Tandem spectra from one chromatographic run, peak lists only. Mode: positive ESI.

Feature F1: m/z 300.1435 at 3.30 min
strong (>30%): 236.1283 282.1338
medium (5-30%): 135.0805 145.1011 147.1168 173.0963 190.1229 208.0966 208.1331 218.1176 219.1020 236.0930 254.1072 254.1389 264.0878 264.1232 265.1077 282.0975

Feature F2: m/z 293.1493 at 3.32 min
strong (>30%): 275.1391 293.1501
medium (5-30%): 229.1357 243.1133 247.1458 257.1281 261.1236 275.1029
weak (<5%): 124.0759 136.0760 138.0914 150.0918 201.0885 230.1178 231.1489 248.1280 258.1120 276.1234

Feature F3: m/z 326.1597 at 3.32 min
strong (>30%): 280.1544 308.1496 326.1607
medium (5-30%): 88.0395 94.0653 95.0856 126.0551 140.0708 166.0865 212.0921 216.1383 234.1126 234.1492 262.1087 262.1442 280.1200 290.1031 308.1132

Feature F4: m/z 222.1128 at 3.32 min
strong (>30%): 204.1023 222.1124
medium (5-30%): 175.0630 176.0706 176.1067 204.1373
weak (<5%): 147.0681 162.0904 176.1431 190.0863 190.1225 194.1182 204.0648

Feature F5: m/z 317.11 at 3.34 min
strong (>30%): 299.1023 317.1129
medium (5-30%): 299.1331
weak (<5%): 107.0855 109.0649 125.0596 147.0805 193.0858 207.1017 217.0863 225.1281 235.0963 263.0915 271.1058 271.1342 273.1217 281.1004

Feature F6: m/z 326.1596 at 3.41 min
strong (>30%): 280.1542 326.1600
medium (5-30%): 88.0394 94.0652 95.0856 126.0551 140.0707 166.0864 186.0762 216.1386 234.1490 262.1436 308.1493
weak (<5%): 102.0550 119.0857 191.1068 212.0919 244.1333

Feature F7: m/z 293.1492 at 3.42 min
strong (>30%): 275.1391 293.1497
medium (5-30%): 229.1360 233.1293 234.1127 247.1450 261.1231 276.1224
weak (<5%): 159.1169 162.0914 173.0957 187.1107 205.0981 230.1176 248.1279 249.1604 257.1279 275.1033

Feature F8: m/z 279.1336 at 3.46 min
strong (>30%): 163.0868 279.1338
medium (5-30%): 234.1123 247.1088 247.1442 261.1232 261.1593 262.1069
weak (<5%): 124.0760 142.0500 145.1014 154.1594 159.0809 173.0959 181.0977 215.1045 233.1188 261.0854

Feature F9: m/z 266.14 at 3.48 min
strong (>30%): 230.1179 248.1281 266.1390
medium (5-30%): 154.1228 180.1385 194.1177 198.1491 202.1228 220.0981 248.0910
weak (<5%): 188.1069 204.1019 206.0806 220.1331 222.1154 234.1130 248.0577 248.1999

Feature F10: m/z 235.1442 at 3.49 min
strong (>30%): 203.1181 217.1345 235.1445
medium (5-30%): 175.1243 189.0899
weak (<5%): 105.0713 119.0857 124.0761 143.0861 145.1015 146.0850 147.0814 161.0960 188.0948 189.1407 190.1228 202.1102 217.0482

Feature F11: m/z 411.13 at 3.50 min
strong (>30%): 239.1078 255.1018 257.1180 259.0969 283.0966 283.1292 285.1112 287.1281 301.1073 329.1014 329.1395 347.1148 365.1239 375.1026 375.1530 393.1148 393.1633 411.1288

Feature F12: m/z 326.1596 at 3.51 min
strong (>30%): 266.1387 280.1541 326.1606
medium (5-30%): 80.0498 88.0394 95.0857 126.0550 152.0706 161.0963 191.1066 202.1228 220.1333 248.1282 262.1084 262.1438 280.1190 308.1129 308.1497

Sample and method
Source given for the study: environmental samples
Mass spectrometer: Q Exactive
Study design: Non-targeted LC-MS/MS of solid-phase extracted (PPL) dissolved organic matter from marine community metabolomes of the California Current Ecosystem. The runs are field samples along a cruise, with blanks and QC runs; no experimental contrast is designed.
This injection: material: seawater dissolved organic matter; method: C18 reverse phase, positive ESI, Q Exactive; latitude and longitude as deposited: 34.85 N, 121.48 W; extract: PPL solid-phase extraction, methanol elution
Title: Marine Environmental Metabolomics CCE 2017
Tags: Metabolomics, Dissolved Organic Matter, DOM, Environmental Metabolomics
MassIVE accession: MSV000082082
